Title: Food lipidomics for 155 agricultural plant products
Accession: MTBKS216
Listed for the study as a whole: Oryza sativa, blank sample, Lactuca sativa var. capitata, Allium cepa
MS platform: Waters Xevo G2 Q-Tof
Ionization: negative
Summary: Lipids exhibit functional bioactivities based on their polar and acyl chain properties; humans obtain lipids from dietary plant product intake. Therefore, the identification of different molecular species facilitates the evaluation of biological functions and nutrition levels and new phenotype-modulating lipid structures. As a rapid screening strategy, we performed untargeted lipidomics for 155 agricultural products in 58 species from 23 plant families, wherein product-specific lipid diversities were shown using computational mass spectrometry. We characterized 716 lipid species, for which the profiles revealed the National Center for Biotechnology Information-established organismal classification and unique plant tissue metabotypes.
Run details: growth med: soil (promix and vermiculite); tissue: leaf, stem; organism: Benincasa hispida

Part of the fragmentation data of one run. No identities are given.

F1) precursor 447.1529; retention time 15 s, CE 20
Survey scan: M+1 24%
{"masses": [183.1398, 199.0476, 225.0560, 285.0291, 297.0232, 300.0747, 325.0246, 327.0558, 339.0473, 357.0699],
 "heights": [3881, 1315, 1315, 1195, 2629, 1911, 1255, 6572, 1612, 9999]}

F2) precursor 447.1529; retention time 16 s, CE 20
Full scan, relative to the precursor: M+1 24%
{"masses": [133.0291, 177.0136, 217.0506, 225.0534, 255.0346, 284.0396, 312.0594, 327.0600, 357.0591, 357.0851],
 "heights": [5136, 3889, 5444, 5224, 4555, 9999, 4221, 6952, 8442, 8461]}

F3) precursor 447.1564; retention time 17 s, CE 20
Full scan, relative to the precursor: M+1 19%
{"masses": [240.0441, 285.0535, 298.0512, 299.0421, 299.0604, 300.0604, 328.0684, 357.0725, 358.0672, 411.0745],
 "heights": [9999, 6054, 3239, 4929, 5351, 3381, 3520, 5776, 9296, 3520]}

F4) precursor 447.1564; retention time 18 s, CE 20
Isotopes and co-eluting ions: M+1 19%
{"masses": [133.0303, 161.0246, 211.1354, 253.0429, 285.0451, 297.0438, 298.0534, 324.0187, 327.0623, 357.0637],
 "heights": [5082, 9999, 4179, 6884, 9345, 3032, 2788, 3442, 2951, 5737]}

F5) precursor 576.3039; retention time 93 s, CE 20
{"masses": [128.4367, 298.9920],
 "heights": [9999, 7602]}

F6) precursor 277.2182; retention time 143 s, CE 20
{"masses": [127.0770, 158.8886, 259.2432],
 "heights": [9999, 7201, 8798]}

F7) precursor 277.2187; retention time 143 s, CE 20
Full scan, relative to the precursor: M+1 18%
{"masses": [121.8537, 159.9685, 167.1114, 197.8149, 241.8314, 244.8416, 259.2235],
 "heights": [4347, 5868, 9999, 9131, 4347, 5652, 4128]}

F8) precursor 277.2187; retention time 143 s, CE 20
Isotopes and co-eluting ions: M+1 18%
{"masses": [120.9372, 193.8185, 207.8656, 247.1696, 259.2207, 275.2137],
 "heights": [5302, 7728, 7573, 9999, 3332, 7877]}

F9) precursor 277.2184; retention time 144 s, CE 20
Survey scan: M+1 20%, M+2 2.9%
{"masses": [100.9325, 134.0252, 208.8638, 219.1371, 243.8398, 277.2220],
 "heights": [1022, 1022, 3423, 889, 933, 9999]}

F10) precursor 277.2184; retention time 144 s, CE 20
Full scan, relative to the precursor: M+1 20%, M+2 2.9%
{"masses": [209.0390, 219.1317, 233.2324, 241.8528],
 "heights": [3120, 3547, 9999, 1936]}

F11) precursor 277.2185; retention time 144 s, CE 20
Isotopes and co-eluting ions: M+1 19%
{"masses": [170.1978, 174.9220, 184.8508, 207.8582, 261.1927, 275.2054, 277.2209],
 "heights": [665, 570, 1930, 1456, 570, 1393, 9999]}

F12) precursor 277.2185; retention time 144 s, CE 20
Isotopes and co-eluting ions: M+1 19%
{"masses": [184.3625, 214.8749, 236.0295, 277.2212],
 "heights": [1003, 743, 818, 9999]}
